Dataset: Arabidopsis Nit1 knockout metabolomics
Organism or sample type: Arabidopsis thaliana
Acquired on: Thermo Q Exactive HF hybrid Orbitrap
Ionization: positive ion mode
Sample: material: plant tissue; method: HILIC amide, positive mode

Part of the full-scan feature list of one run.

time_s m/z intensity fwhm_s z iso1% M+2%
373 374.1450 3.7e6 3 1 17 3
373 372.1293 3.2e6 4 1 17 -
373 388.1606 2.9e6 2 1 17 -
373 495.1843 9.1e5 3 1 19 -
373 395.0743 6.2e5 3 1 20 -
373 245.1322 5.5e5 4 - - -
374 629.3151 8.2e5 3 1 29 -
374 385.1250 6.0e5 8 - - -
374 219.1705 5.4e5 5 - - -
374 270.1550 4.7e6 3 1 11 -
374 418.2287 2.6e6 2 1 20 -
374 389.1785 1.2e6 2 1 18 -
374 196.0641 1.1e6 3 - - -
374 432.2445 7.7e5 2 1 21 -
374 240.1015 6.7e5 2 - - -
374 362.0850 5.5e5 2 - - -
375 266.1502 4.7e6 3 1 13 -
375 158.0272 4.3e6 5 - - -
375 256.1394 2.9e6 3 1 11 -
375 239.1128 1.8e6 3 1 12 4
375 284.1706 1.1e6 3 1 11 -
376 261.0948 4.7e6 3 1 8 2
376 352.1607 8.2e5 4 1 15 -
376 277.0688 5.3e5 3 - - -
376 339.1078 7.8e5 2 1 20 -
376 406.1511 6.3e5 2 1 13 -
376 465.0968 5.7e5 2 1 30 -
377 559.1430 3.0e6 3 1 27 5
377 339.0715 1.1e6 3 - - -
377 306.1453 1.0e6 2 - - -
377 487.1241 9.2e5 3 1 27 -
377 554.1876 9.1e5 3 1 30 -
377 179.0705 9.0e5 3 1 13 -
377 384.1689 5.6e5 2 1 36 -
377 389.1423 7.9e5 3 1 17 -
378 158.0272 5.0e6 7 - - -
378 150.0551 1.2e6 1 - - -
378 310.1652 1.2e6 2 2 32 -
378 384.1868 6.9e5 2 1 15 -
378 543.3284 5.6e5 4 1 30 -
378 88.0758 2.6e6 12 - - -
378 428.1776 1.5e6 2 - - -
378 495.1842 9.9e5 4 1 22 -
378 266.1247 7.2e5 2 - - -
378 473.2023 8.4e5 3 1 27 -
378 565.3103 7.5e5 3 1 21 -
379 326.1272 2.3e6 6 1 12 5
379 118.0652 2.0e6 5 - - -
379 348.1092 1.5e6 3 - - -
379 151.0788 1.2e6 1 - - -
379 82.5278 6.0e5 3 - - -
379 164.0741 5.5e5 6 - - -
379 371.1850 1.0e6 3 1 12 -
379 617.2611 5.3e5 4 1 36 -
380 151.0789 2.1e6 2 1 6 4
380 313.1319 1.7e6 3 1 11 -
380 335.1138 1.1e6 3 1 12 -
380 465.2214 7.9e5 3 1 20 -
380 357.1693 7.5e5 3 1 17 -
380 358.1895 6.6e5 3 - - -
380 443.2394 6.1e5 3 1 20 -
380 276.1346 6.1e5 2 - - -
380 77.0390 5.8e5 24 - - -
380 517.2035 1.3e6 2 1 21 -
380 292.1295 9.4e5 3 1 16 -
380 192.1054 7.1e5 2 - - -
380 522.1589 6.8e5 3 1 25 -
381 249.1270 2.5e6 3 1 11 4
381 308.1132 1.3e6 2 1 20 -
381 515.2243 6.9e5 2 1 31 -
381 492.1482 5.0e6 3 1 22 4
381 205.1008 2.3e6 2 1 7 4
381 508.1221 1.8e6 3 1 19 7
382 495.1842 1.7e6 3 1 23 -
382 333.1160 9.2e5 3 1 15 -
382 152.0568 9.1e5 3 - - -
382 231.1340 6.2e5 3 1 10 -
382 207.1383 1.0e6 3 1 13 -
382 473.2023 6.7e5 3 - - -
382 180.1021 6.0e5 2 - - -
382 210.1130 5.1e5 3 - - -
383 118.0654 1.9e6 3 - - -
383 214.0803 8.2e5 5 - - -
383 402.2338 3.7e6 3 1 19 4
383 195.1230 1.8e6 3 1 10 -
383 102.1279 1.5e6 12 - - -
383 575.1744 6.2e5 3 1 33 -
383 570.2189 5.2e5 2 - - -
383 429.1737 5.2e5 3 1 20 -
383 395.1318 5.1e5 3 1 19 -
384 619.2769 2.9e6 5 1 37 9
384 641.2588 7.9e5 4 1 35 11
384 346.1113 6.0e5 3 1 12 -
384 378.2062 1.3e6 3 1 19 -
384 76.0758 1.3e6 1 - - -
385 310.1652 4.2e6 2 2 28 -
385 150.1127 1.5e6 3 1 7 -
385 352.1607 2.8e6 3 1 17 -
385 357.1161 2.0e6 3 - - -
385 74.0965 1.0e6 19 - - -
385 380.1917 9.2e5 2 1 17 -
385 382.1725 7.4e5 2 1 18 -
385 373.0901 5.6e5 3 1 14 -
386 410.2026 6.0e5 2 - - -
386 118.0653 1.9e6 3 - - -
387 398.2028 8.9e5 2 1 20 -
387 158.1178 6.0e5 3 - - -
387 345.1162 4.6e6 3 1 13 3
387 353.1349 3.5e6 2 1 15 -
387 368.1920 1.8e6 2 1 15 -
387 375.1168 1.0e6 2 1 18 -
387 361.0900 1.0e6 3 1 17 -
387 502.1714 9.4e5 3 1 27 -
387 575.1742 8.3e5 2 1 33 -
387 385.1610 6.6e5 4 1 18 -
387 570.2191 6.0e5 3 1 35 -
388 358.1501 2.7e6 5 1 16 3
388 363.1055 1.9e6 5 1 17 -
388 386.1813 1.3e6 5 1 18 -
388 74.0966 1.2e6 2 - - -
388 529.1899 1.0e6 2 1 22 -
388 379.0796 6.1e5 4 1 25 -
388 443.1601 1.2e6 2 1 19 -
388 333.1561 3.5e6 3 1 15 -
388 231.1706 1.6e6 3 1 10 -
390 158.0272 4.3e6 6 - - -
390 146.1177 6.7e5 4 1 9 -
390 233.1862 8.4e5 15 1 12 -
390 255.1584 6.7e5 2 - - -
390 266.1026 6.0e5 3 1 11 -
390 63.5389 5.3e5 2 - - -
391 151.0967 2.5e6 3 1 6 -
391 313.1497 1.8e6 3 1 14 -
391 351.1057 1.3e6 2 1 11 5
391 495.1842 8.5e5 3 1 30 -
391 357.1872 6.1e5 2 - - -
391 354.1763 5.7e5 3 1 18 -
392 359.1319 6.0e5 3 1 23 -
392 290.1979 4.1e6 2 1 15 -
392 163.1330 1.9e6 20 - - -
392 249.0873 1.1e6 2 1 11 -
392 181.0531 7.5e5 4 - - -
392 324.1557 6.6e5 2 - - -
393 309.0584 1.0e6 1 - - -
393 158.0272 3.8e6 4 - - -
393 398.1925 1.3e6 2 1 18 -
393 90.0915 6.6e5 3 - - -
394 353.1347 4.5e6 3 1 19 3
394 700.2816 1.4e6 3 1 37 12
394 216.0981 7.0e5 3 - - -
395 539.1768 4.9e6 3 1 21 12
395 138.1279 3.6e6 3 1 11 -
395 136.1122 3.4e6 3 1 10 -
395 185.1234 3.4e6 3 1 10 -
395 234.0983 3.1e6 3 1 8 8
395 103.5382 2.5e6 3 - - -
395 118.0653 2.0e6 11 - - -
395 63.0258 1.5e6 3 - - -
395 170.1000 1.5e6 3 1 6 -
395 134.0965 1.4e6 2 - - -
395 103.5404 1.4e6 3 - - -
395 110.0966 1.2e6 3 - - -
395 63.0269 9.5e5 3 - - -
395 396.1513 9.1e5 2 - - -
396 96.0809 3.8e6 2 - - -
396 113.1074 8.8e5 11 - - -
396 306.1452 4.7e6 2 - - -
396 145.0796 3.9e6 8 - - -
396 358.1139 2.4e6 4 1 18 -
396 436.1438 2.1e6 2 1 15 8
396 468.2083 1.9e6 2 1 22 -
396 516.1008 1.5e6 3 1 19 15
396 129.1024 1.5e6 2 - - -
396 155.0340 1.1e6 2 - - -
396 199.0637 1.1e6 2 - - -
396 160.0759 1.0e6 2 - - -
396 84.9114 8.8e5 6 - - -
396 304.1031 8.5e5 2 - - -
396 282.0832 7.1e5 2 - - -
396 340.0890 6.3e5 2 - - -
397 164.1106 1.4e6 2 1 14 -
397 545.1985 1.1e6 3 1 33 -
397 339.1192 1.9e6 3 1 17 -
397 319.1405 8.6e5 3 - - -
398 341.1237 9.3e5 4 1 17 53
398 355.1181 3.5e6 4 1 22 3
398 179.1069 2.9e6 3 1 11 -
398 325.1074 1.7e6 4 1 23 -
398 163.1119 1.2e6 3 1 10 -
398 381.1155 8.6e5 3 1 11 13
398 105.0701 7.5e5 3 - - -
398 714.2615 7.4e5 2 1 30 -
398 235.1114 3.8e6 2 1 9 5
398 225.0760 2.5e6 4 1 11 -
398 145.1085 1.7e6 1 - - -
398 341.0872 7.0e5 5 1 9 -
398 373.1287 6.7e5 2 1 20 -
398 153.0759 5.9e5 2 - - -
398 554.1874 5.7e5 3 1 21 -
399 552.2085 4.5e6 2 1 27 6
399 386.1814 4.1e6 2 1 19 -
399 161.0633 3.3e6 2 1 6 4
399 88.0758 2.6e6 22 - - -
399 210.0612 2.4e6 3 1 6 -
399 240.0718 1.4e6 2 - - -
399 132.0843 1.1e6 2 - - -
399 113.1075 1.0e6 4 1 9 -
399 194.0848 8.7e5 2 - - -
399 363.0691 8.7e5 4 1 16 -
399 132.0769 8.3e5 2 - - -
399 185.0448 7.7e5 2 - - -
399 340.0792 7.5e5 4 - - -
399 529.1323 6.2e5 3 1 24 -
399 130.0865 6.1e5 2 - - -
399 486.1768 5.9e5 3 1 21 -
399 741.2250 5.5e5 2 1 36 -
399 238.0924 5.4e5 2 - - -
399 158.0272 4.8e6 8 - - -
399 303.1456 2.5e6 3 1 16 -
399 265.1121 1.3e6 3 1 15 4
399 332.1344 1.2e6 3 1 17 -
399 214.1020 6.7e5 17 - - -
399 77.0390 5.3e5 18 - - -
400 482.2603 1.5e6 2 1 23 -
400 340.0891 1.4e6 2 - - -
400 233.1863 9.4e5 4 1 12 -
400 387.1624 6.0e5 2 - - -
401 459.1843 4.5e6 2 1 21 -
401 74.0965 3.3e6 8 1 5 -
401 268.1329 1.7e6 2 1 11 -
401 232.0617 1.7e6 2 - - -
401 310.0781 8.5e5 6 - - -
401 454.2288 5.4e5 3 1 22 -
401 269.1282 5.2e5 2 - - -
402 95.0605 1.2e6 1 1 12 -
402 352.1538 8.8e5 2 - - -
402 475.1582 8.3e5 3 - - -
402 118.0864 3.2e6 34 1 6 -
402 248.0357 1.3e6 3 1 7 -
402 102.1279 1.2e6 4 - - -
402 111.0918 6.8e5 18 - - -
402 352.1626 5.9e5 2 - - -
402 92.0370 5.6e5 2 - - -
403 113.1074 1.1e6 8 - - -
403 144.0788 9.3e5 2 - - -
403 415.1006 5.3e5 2 - - -
403 112.8958 1.4e6 2 - - -
403 114.0915 8.0e5 2 - - -
403 87.0918 6.5e5 11 - - -
403 139.9149 6.3e5 2 - - -
404 181.0376 4.4e6 2 - - -
404 203.2233 1.3e6 7 1 11 -
404 273.0486 1.0e6 3 1 9 -
405 114.0915 2.5e6 2 1 6 -
405 118.0655 1.5e6 3 - - -
405 124.9228 1.3e6 1 - - -
405 169.0739 1.2e6 2 1 5 8
405 205.0974 3.8e6 2 1 11 -
405 188.0708 1.5e6 2 1 10 -
405 103.0543 7.4e5 2 - - -
405 409.9212 6.4e5 2 1 11 29
406 241.9983 4.6e6 2 1 9 14
406 325.9598 7.5e5 2 - - -
407 380.2184 1.3e6 2 1 22 -
407 741.2245 7.1e5 2 1 40 10
408 337.0721 3.6e6 2 1 12 9
408 74.0966 2.6e6 4 - - -
409 122.9284 1.7e6 6 - - -
410 123.9279 1.2e6 4 - - -
410 163.0901 9.6e5 3 - - -
410 79.9898 8.2e5 6 - - -
411 234.1257 1.3e6 9 - - -
412 160.1082 2.0e6 3 1 6 -
412 794.6161 8.7e5 6 - - -
412 240.0821 1.3e6 10 1 13 -
412 201.0890 9.6e5 10 - - -
412 378.8049 5.2e5 4 - - -
413 626.6932 2.0e6 5 1 7 55
413 79.9898 1.1e6 2 - - -
413 710.6550 1.0e6 6 1 20 85
413 126.9209 9.4e5 6 - - -
413 210.8824 9.3e5 6 - - -
413 546.7283 7.5e5 4 - - -
413 72.7102 7.5e5 5 - - -
413 462.7664 7.4e5 4 - - -
413 796.6143 6.9e5 6 - - -
413 294.8434 2.2e6 5 - - -
413 208.0138 1.2e6 2 - - -
413 878.5767 6.1e5 5 1 51 77
414 556.0148 2.4e6 2 1 18 30
414 182.0580 1.4e6 3 1 9 11
414 86.0965 7.2e5 4 - - -
414 438.1021 6.9e5 2 1 17 -
414 639.9760 5.6e5 2 - - -
414 132.1020 3.7e6 4 1 6 -
414 518.0590 1.3e6 3 1 20 26
414 400.1462 1.8e6 3 1 17 -
414 242.0614 1.6e6 3 1 8 9
414 144.1020 1.2e6 5 1 5 -
414 238.0932 1.1e6 3 1 9 13
414 226.0664 8.6e5 3 1 7 8
415 307.0793 4.0e6 2 1 10 6
415 188.1106 3.3e6 4 1 8 4
415 92.0370 6.0e5 2 - - -
415 102.1279 9.2e5 11 - - -
416 118.0863 2.3e6 2 - - -
416 74.0965 5.1e6 3 - - -
417 113.1074 1.7e6 11 1 8 -
417 396.0551 9.7e5 2 1 16 -
418 98.0966 5.9e5 3 - - -
418 268.0674 1.7e6 3 1 8 8
419 88.0758 2.3e6 15 - - -
420 214.0802 7.1e5 7 - - -
420 130.0864 2.3e6 3 1 7 4
421 150.0949 4.3e6 3 1 6 4
421 145.0795 2.9e6 2 - - -
421 88.0758 2.2e6 5 - - -
421 188.0508 1.6e6 2 - - -
421 102.1279 1.1e6 8 - - -
421 147.0476 9.5e5 3 1 4 -
421 164.0741 9.4e5 3 - - -
421 119.0898 4.5e6 3 1 7 -
422 291.2344 2.7e6 2 1 10 -
422 126.1368 2.1e6 3 - - -
422 282.1780 1.5e6 3 1 13 -
422 128.1402 1.2e6 3 - - -
422 64.1032 5.1e5 2 - - -
422 474.1614 1.5e6 2 1 21 -
422 92.0370 7.1e5 3 - - -
422 87.0918 6.1e5 35 - - -
422 185.1961 5.5e5 3 - - -
422 263.0531 1.4e6 3 1 9 5
424 86.0966 4.7e6 3 1 7 -
424 208.0140 1.1e6 2 1 7 15
425 214.1020 6.8e5 16 - - -
426 62.0603 2.5e6 2 - - -
426 260.0535 2.4e6 8 1 10 -
426 290.0639 5.1e5 3 - - -
426 235.0572 8.3e5 5 - - -
428 229.1550 2.8e6 6 1 11 -
428 145.0796 2.7e6 9 - - -
428 412.1827 2.5e6 2 1 18 8
428 492.1395 8.8e5 2 1 20 -
428 139.9148 1.0e6 22 - - -
429 186.1603 3.0e6 3 1 10 -
429 354.1184 6.7e5 3 1 15 -
429 129.1215 4.8e6 2 1 5 -
429 335.0742 1.8e6 3 1 14 7
429 332.1343 8.3e5 9 1 16 10
430 163.1330 1.7e6 6 - - -
430 158.0272 4.0e6 9 - - -
430 342.1413 9.7e5 3 1 14 -
431 324.0720 5.4e5 5 1 20 -
431 263.0531 4.6e6 2 1 8 7
431 347.1218 6.2e5 2 1 14 -
431 247.0791 5.9e5 3 - - -
432 325.1397 3.8e6 2 1 15 -
432 102.1279 8.3e5 12 - - -
432 308.1132 7.8e5 2 1 17 -
432 111.0918 6.2e5 6 - - -
432 793.3295 5.7e5 2 1 41 11
432 163.1330 1.7e6 5 - - -
432 118.0653 1.5e6 2 - - -
433 576.2294 7.0e5 2 1 28 -
433 386.1306 1.5e6 2 1 15 8
433 224.0776 1.2e6 2 1 6 10
434 74.0966 5.1e6 2 - - -
434 158.0272 3.9e6 8 1 7 -
434 88.0758 2.3e6 11 - - -
435 321.0950 2.6e6 4 1 13 6
435 305.1211 7.8e5 3 1 13 -
435 174.0950 6.1e5 5 1 14 -
436 282.1200 3.9e6 2 1 12 2
436 338.1094 1.0e6 3 1 11 8
436 88.0758 2.2e6 2 - - -
436 118.0653 1.5e6 11 - - -
436 217.1185 6.8e5 3 - - -
437 176.0110 9.4e5 3 - - -
438 101.0421 4.0e6 2 1 5 4
438 158.0612 3.5e6 3 1 4 4
438 174.0352 2.8e6 3 1 7 4
438 70.0653 2.2e6 3 1 4 -
438 133.0320 2.1e6 3 - - -
438 439.2192 1.6e6 2 1 23 -
438 118.0686 1.3e6 2 - - -
438 271.1512 8.4e5 2 - - -
438 104.0530 5.8e5 2 - - -
438 72.0809 4.4e6 3 1 8 -
438 255.0978 4.0e6 3 1 13 -
438 123.0554 1.3e6 3 1 8 -
439 88.0758 2.3e6 5 - - -
439 250.1474 3.3e6 2 1 11 4
440 304.0797 2.0e6 2 1 9 -
440 288.1045 1.5e6 2 1 12 -
440 156.1133 6.5e5 30 - - -
440 159.0765 5.6e5 2 - - -
440 329.0062 1.3e6 3 1 8 13
440 276.0597 1.1e6 2 - - -
440 309.0408 9.8e5 3 1 8 8
440 344.9804 9.7e5 3 - - -
